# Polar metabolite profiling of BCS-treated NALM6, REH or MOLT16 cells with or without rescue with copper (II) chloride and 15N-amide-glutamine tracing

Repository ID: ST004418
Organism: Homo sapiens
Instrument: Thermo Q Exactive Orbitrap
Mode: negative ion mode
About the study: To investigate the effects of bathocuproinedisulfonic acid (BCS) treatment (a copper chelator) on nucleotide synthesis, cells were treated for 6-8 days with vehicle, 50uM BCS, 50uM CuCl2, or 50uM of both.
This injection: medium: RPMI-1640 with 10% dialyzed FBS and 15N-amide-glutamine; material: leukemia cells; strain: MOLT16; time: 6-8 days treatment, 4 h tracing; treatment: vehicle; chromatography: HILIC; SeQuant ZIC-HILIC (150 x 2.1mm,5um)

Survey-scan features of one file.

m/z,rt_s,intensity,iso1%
601.129,721,1.8e5,-
210.973,722,1.2e6,-
200.966,722,5.3e5,-
289.068,722,1.6e5,-
312.943,722,1.6e5,-
288.950,724,1.0e6,-
287.954,724,3.0e5,-
473.070,724,2.2e5,-
361.053,725,1.8e5,-
261.073,725,1.6e5,-
307.031,725,1.6e5,-
366.928,726,1.7e5,23
328.980,726,1.6e5,-
594.927,728,1.9e5,51
443.027,728,1.7e5,-
389.986,728,1.5e5,-
611.113,729,2.5e5,-
320.063,730,1.2e6,13
235.010,730,8.6e5,9
216.910,730,3.5e5,-
138.972,730,3.1e5,-
272.042,730,2.6e5,-
208.939,730,1.5e5,-
186.006,731,8.0e5,-
142.016,731,3.6e5,-
118.944,731,3.6e5,-
442.018,731,2.3e5,-
304.983,731,2.2e5,-
391.034,731,2.1e5,-
194.929,731,2.0e5,-
392.905,731,1.8e5,-
252.462,732,2.3e5,-
460.053,732,1.4e5,-
504.931,733,1.2e6,-
362.085,733,1.1e6,16
231.016,733,3.6e5,-
402.996,733,3.3e5,-
390.982,734,5.0e5,-
251.963,734,8.1e5,-
483.960,734,7.9e5,21
506.929,734,2.6e5,22
174.042,734,2.4e5,-
505.930,736,4.5e5,-
316.032,736,2.7e5,-
197.978,736,2.4e5,-
198.005,737,2.3e6,-
216.016,737,1.9e6,8
124.018,737,1.3e6,6
133.016,737,1.1e6,-
123.011,737,7.8e5,-
125.026,737,7.1e5,-
365.037,738,3.3e5,-
244.047,739,4.3e5,10
318.047,739,3.1e5,-
305.063,739,2.9e5,12
111.010,743,1.3e6,6
361.053,743,2.7e5,18
199.009,743,2.1e5,-
163.026,745,2.2e6,6
338.989,745,1.0e6,-
310.989,745,5.7e5,8
388.967,745,2.8e5,-
289.068,745,2.1e5,-
294.994,745,1.5e5,-
604.072,746,1.9e5,29
87.009,746,6.9e5,-
360.069,748,2.8e5,16
333.047,749,2.1e5,-
505.042,749,1.8e5,-
98.967,749,1.6e5,-
277.057,750,1.4e5,-
219.016,751,2.1e5,-
252.469,751,1.5e5,-
477.101,752,4.7e5,-
481.978,752,1.1e6,21
363.038,752,3.0e5,-
402.012,752,1.5e5,-
421.064,753,3.7e5,22
503.947,753,3.0e5,49
251.470,754,6.1e5,29
201.041,754,2.2e5,-
449.058,754,2.2e5,-
335.063,755,1.1e6,-
128.001,755,7.2e5,-
382.064,755,6.2e5,-
337.042,755,4.2e5,-
431.048,755,1.4e5,-
274.058,756,3.2e5,-
110.993,757,1.5e6,-
381.049,757,1.0e6,12
108.005,757,8.1e5,-
247.010,757,6.0e5,12
246.026,757,1.8e5,-
303.037,757,1.5e5,-
359.027,758,2.7e5,9
197.977,758,1.3e6,-
140.037,758,3.0e5,-
153.991,760,4.2e5,-
125.996,760,3.8e5,-
360.058,760,3.4e5,7
380.053,760,3.1e5,-
166.016,760,2.5e5,-
309.965,760,2.0e5,-
291.037,760,1.9e5,-
202.037,760,1.5e5,-
153.947,761,2.2e5,-
154.995,761,2.1e5,-
137.037,761,1.8e5,-
154.967,761,1.5e5,-
197.996,763,1.5e6,-
200.987,763,9.9e5,-
98.490,763,5.9e5,-
154.986,763,4.9e5,-
198.000,763,4.6e5,-
390.069,763,4.2e5,-
154.004,763,4.0e5,-
184.026,763,3.0e5,-
330.047,763,2.1e5,24
154.007,763,1.9e5,-
491.080,763,1.7e5,-
171.141,763,1.6e5,-
336.067,763,1.4e5,-
168.985,764,9.3e5,-
135.988,764,8.3e5,-
136.996,764,7.8e5,-
319.031,764,7.1e5,15
107.993,764,6.0e5,-
154.998,764,4.4e5,-
139.995,764,3.1e5,-
122.026,764,2.0e5,-
115.078,764,1.8e5,-
351.058,764,1.7e5,-
335.027,764,1.6e5,-
190.037,764,1.5e5,-
115.042,764,1.5e5,-
177.031,764,1.5e5,-
155.978,764,1.4e5,-
197.997,766,1.9e6,-
197.980,766,1.6e6,-
108.005,766,1.4e6,9
151.995,766,1.2e6,-
198.062,766,1.0e6,-
197.915,766,8.7e5,-
138.988,766,7.7e5,-
154.005,766,4.9e5,-
125.008,766,2.9e5,-
164.019,766,2.4e5,-
458.904,766,2.3e5,-
167.990,766,2.0e5,-
352.053,766,1.6e5,-
169.016,766,1.4e5,-
418.963,767,7.2e5,13
461.058,767,1.2e6,23
219.969,767,1.1e6,10
259.046,767,2.5e5,-
259.962,767,2.5e5,-
154.050,767,2.4e5,-
123.996,767,2.3e5,-
153.949,767,2.1e5,-
111.996,767,2.0e5,-
201.983,767,2.0e5,-
372.058,767,1.9e5,-
267.073,767,1.6e5,-
233.031,767,1.6e5,-
440.945,767,1.5e5,-
339.057,769,5.4e5,10
349.042,769,4.3e5,10
123.988,769,1.8e5,-
235.943,769,1.8e5,-
479.069,769,1.5e5,-
364.992,770,1.7e6,16
276.988,770,1.4e6,-
260.994,770,1.0e6,-
416.948,770,9.9e5,-
512.956,770,9.0e5,-
350.976,770,8.6e5,-
395.175,770,4.9e5,-
391.035,770,4.9e5,-
426.938,770,4.8e5,14
362.993,770,3.4e5,-
275.014,770,2.9e5,-
398.956,770,2.1e5,-
362.084,770,1.7e5,-
410.961,770,1.6e5,-
378.049,770,2.7e5,-
185.988,770,2.1e5,-
287.042,770,1.7e5,-
131.000,770,1.7e5,-
236.998,772,2.8e5,14
337.960,772,2.6e5,13
251.041,772,2.3e5,-
112.990,772,2.3e5,-
460.901,772,1.5e5,-
213.079,772,1.5e5,-
172.027,773,5.5e5,-
331.032,773,1.7e5,20
375.069,775,2.4e5,-
226.019,775,2.1e5,-
134.995,776,2.5e5,-
346.042,776,1.5e5,-
